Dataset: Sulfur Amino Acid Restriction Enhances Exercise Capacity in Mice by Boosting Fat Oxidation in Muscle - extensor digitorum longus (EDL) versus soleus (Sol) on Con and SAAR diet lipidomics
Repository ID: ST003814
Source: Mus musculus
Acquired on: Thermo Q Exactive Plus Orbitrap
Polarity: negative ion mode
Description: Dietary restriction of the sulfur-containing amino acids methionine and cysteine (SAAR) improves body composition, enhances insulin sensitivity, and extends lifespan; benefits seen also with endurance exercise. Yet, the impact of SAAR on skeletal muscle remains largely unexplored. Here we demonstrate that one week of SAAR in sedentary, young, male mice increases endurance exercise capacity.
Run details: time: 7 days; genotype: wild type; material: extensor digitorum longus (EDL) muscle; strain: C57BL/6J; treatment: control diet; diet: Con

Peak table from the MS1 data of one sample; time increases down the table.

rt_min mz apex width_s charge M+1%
9.51 259.119 1.5e5 15 - -
9.53 935.499 9.5e5 7 1 74
9.53 377.214 5.8e5 8 - -
9.53 850.459 5.1e5 8 1 62
9.53 847.485 5.0e5 10 1 52
9.53 542.406 4.6e5 7 - -
9.53 422.230 4.5e5 29 - -
9.53 675.391 3.1e5 8 - -
9.53 284.177 3.0e5 8 - -
9.53 463.307 3.0e5 10 - -
9.53 698.287 3.0e5 6 - -
9.53 703.494 2.8e5 7 - -
9.53 275.166 2.7e5 6 - -
9.53 551.432 2.6e5 7 - -
9.53 553.447 2.5e5 18 - -
9.53 516.391 2.5e5 10 - -
9.53 868.498 2.4e5 29 - -
9.53 671.267 2.4e5 6 - -
9.53 884.492 2.4e5 8 - -
9.53 705.496 2.3e5 8 - -
9.53 598.433 2.0e5 13 - -
9.55 611.411 9.6e5 8 1 50
9.55 703.396 9.5e5 10 1 53
9.55 393.205 8.7e5 10 1 24
9.55 528.182 8.6e5 10 1 37
9.55 724.275 8.2e5 8 1 46
9.55 437.236 7.5e5 10 1 28
9.55 999.813 6.6e5 8 - -
9.55 937.566 5.8e5 6 1 87
9.55 285.243 5.7e5 10 - -
9.55 439.196 5.5e5 8 - -
9.55 637.367 4.6e5 6 - -
9.55 823.440 4.5e5 8 1 59
9.55 435.177 4.4e5 7 - -
9.55 339.254 3.8e5 14 - -
9.55 477.082 3.7e5 8 - -
9.55 679.352 3.6e5 8 - -
9.55 887.512 3.3e5 18 - -
9.55 955.537 3.3e5 6 - -
9.55 433.331 3.2e5 11 - -
9.55 475.081 3.0e5 10 1 35
9.55 641.318 2.9e5 10 - -
9.55 842.484 2.7e5 8 - -
9.55 497.421 2.6e5 13 - -
9.55 428.072 2.5e5 6 - -
9.55 238.168 2.5e5 10 - -
9.55 697.379 2.4e5 6 - -
9.55 521.327 2.3e5 8 - -
9.55 411.216 2.2e5 10 - -
9.55 979.575 2.1e5 11 - -
9.57 727.515 1.1e6 8 1 43
9.57 463.283 1.1e6 14 1 35
9.57 624.500 1.0e6 8 1 49
9.57 460.043 6.2e5 11 1 25
9.57 431.329 4.7e5 8 - -
9.57 341.197 4.0e5 10 - -
9.57 779.621 3.7e5 8 - -
9.57 955.584 3.3e5 7 1 67
9.57 349.275 3.2e5 18 - -
9.57 641.406 3.2e5 10 - -
9.57 360.268 2.8e5 7 - -
9.57 977.562 2.8e5 20 - -
9.57 369.160 2.3e5 7 - -
9.57 563.408 2.2e5 6 - -
9.57 787.463 1.8e5 15 - -
9.57 397.178 1.6e5 8 - -
9.57 383.354 1.4e5 11 - -
9.57 904.514 1.3e5 13 - -
9.60 384.312 5.9e5 8 1 25
9.60 681.401 5.4e5 8 1 46
9.60 826.488 5.2e5 31 1 62
9.60 515.387 3.8e5 14 - -
9.60 479.283 3.3e5 10 - -
9.60 488.360 2.5e5 10 - -
9.60 474.082 2.4e5 10 - -
9.60 464.037 2.3e5 8 - -
9.60 265.217 2.2e5 33 - -
9.60 637.504 2.0e5 11 - -
9.60 507.405 1.5e5 28 - -
9.60 231.087 1.5e5 26 - -
9.62 487.328 1.2e6 15 1 29
9.62 509.421 1.2e6 17 1 34
9.62 239.202 9.0e5 15 1 17
9.62 539.431 6.0e5 18 1 44
9.62 886.509 5.1e5 41 - -
9.62 447.346 2.1e5 7 - -
9.62 519.312 1.9e5 11 - -
9.62 717.378 1.7e5 6 - -
9.62 243.160 1.5e5 22 - -
9.62 335.259 1.3e5 15 - -
9.64 490.302 5.7e5 14 - -
9.64 596.394 5.1e5 10 1 37
9.64 572.417 4.3e5 17 - -
9.64 957.598 4.1e5 6 - -
9.64 236.105 3.3e5 35 - -
9.64 294.180 2.2e5 21 - -
9.64 609.474 2.0e5 24 - -
9.64 565.448 1.8e5 31 - -
9.64 807.446 1.8e5 18 - -
9.64 347.259 1.7e5 62 - -
9.64 377.086 1.6e5 25 - -
9.64 586.433 1.6e5 32 - -
9.64 969.649 1.6e5 8 - -
9.64 585.431 1.4e5 10 - -
9.64 457.317 1.4e5 13 - -
9.64 558.402 1.3e5 21 - -
9.64 689.515 1.3e5 10 - -
9.64 521.421 1.3e5 17 - -
9.64 611.490 1.3e5 42 - -
9.67 647.408 5.5e5 7 1 47
9.67 638.515 4.0e5 7 1 50
9.67 717.411 4.0e5 7 - -
9.67 383.317 3.6e5 20 - -
9.67 965.596 2.5e5 4 - -
9.67 612.449 2.3e5 8 - -
9.67 655.334 2.1e5 10 - -
9.67 528.391 1.5e5 15 - -
9.67 888.520 1.2e5 10 - -
9.69 542.197 7.6e5 10 1 52
9.69 741.531 7.3e5 8 1 52
9.69 971.614 6.4e5 7 - -
9.69 979.614 5.4e5 6 1 72
9.69 465.395 4.2e5 19 1 40
9.69 793.635 4.0e5 7 1 62
9.69 327.290 2.9e5 20 - -
9.69 485.099 2.3e5 7 - -
9.69 765.641 2.3e5 6 - -
9.69 340.294 2.3e5 17 - -
9.69 215.093 2.2e5 22 - -
9.69 593.479 2.0e5 14 - -
9.69 766.644 1.9e5 6 - -
9.69 487.392 1.9e5 8 - -
9.69 850.597 1.7e5 6 - -
9.69 487.182 1.5e5 13 - -
9.69 643.462 1.5e5 7 - -
9.69 515.301 1.5e5 14 - -
9.69 385.275 1.4e5 34 - -
9.69 312.687 1.4e5 17 - -
9.69 514.411 1.4e5 4 - -
9.71 985.630 1.0e6 8 1 70
9.71 481.426 9.0e5 13 1 34
9.71 451.252 8.3e5 10 1 27
9.71 731.426 8.2e5 17 1 39
9.71 465.304 5.8e5 14 1 49
9.71 511.437 4.1e5 17 1 37
9.71 752.308 4.1e5 10 - -
9.71 493.298 3.6e5 8 - -
9.71 754.305 3.3e5 7 - -
9.71 544.422 2.8e5 14 - -
9.71 453.212 2.8e5 18 - -
9.71 834.465 2.6e5 13 - -
9.71 707.383 2.5e5 8 1 50
9.71 298.193 2.3e5 17 - -
9.71 377.231 2.2e5 10 - -
9.71 748.585 2.1e5 11 - -
9.71 997.588 2.0e5 6 - -
9.71 470.357 1.7e5 8 - -
9.71 665.398 1.7e5 8 - -
9.71 478.053 1.6e5 10 - -
9.71 828.499 1.5e5 7 - -
9.71 483.369 1.3e5 7 - -
9.71 257.140 1.3e5 28 - -
9.71 978.566 1.3e5 25 - -
9.74 611.469 9.2e5 7 1 44
9.74 633.450 7.1e5 7 1 44
9.74 474.059 5.2e5 20 1 31
9.74 449.192 3.9e5 21 - -
9.74 469.353 3.1e5 13 - -
9.74 870.513 2.4e5 29 - -
9.74 333.220 1.8e5 10 - -
9.74 403.285 1.7e5 14 - -
9.74 531.430 1.7e5 7 - -
9.74 467.411 1.4e5 29 - -
9.74 813.429 1.2e5 17 - -
9.74 241.108 1.2e5 25 - -
9.76 389.291 6.8e5 18 - -
9.76 477.224 5.5e5 22 1 25
9.76 379.247 4.7e5 8 - -
9.76 314.039 4.2e5 18 - -
9.76 771.469 3.1e5 11 1 55
9.76 397.332 2.7e5 15 - -
9.76 388.285 2.1e5 7 - -
9.76 689.406 2.0e5 17 - -
9.76 418.275 1.8e5 7 - -
9.76 853.508 1.7e5 28 - -
9.76 623.490 1.5e5 10 - -
9.76 411.384 1.3e5 7 - -
9.78 563.409 9.1e5 8 1 36
9.78 289.217 8.6e5 8 1 20
9.78 427.307 2.5e5 18 - -
9.78 645.412 2.4e5 7 - -
9.78 664.965 1.9e5 25 - -
9.78 927.812 1.4e5 7 - -
9.78 331.228 1.4e5 13 - -
9.78 740.615 1.4e5 6 - -
9.78 217.003 1.2e5 21 - -
9.81 275.202 5.3e5 17 - -
9.81 685.397 5.1e5 14 1 32
9.81 361.275 2.7e5 47 - -
9.81 701.391 2.4e5 10 - -
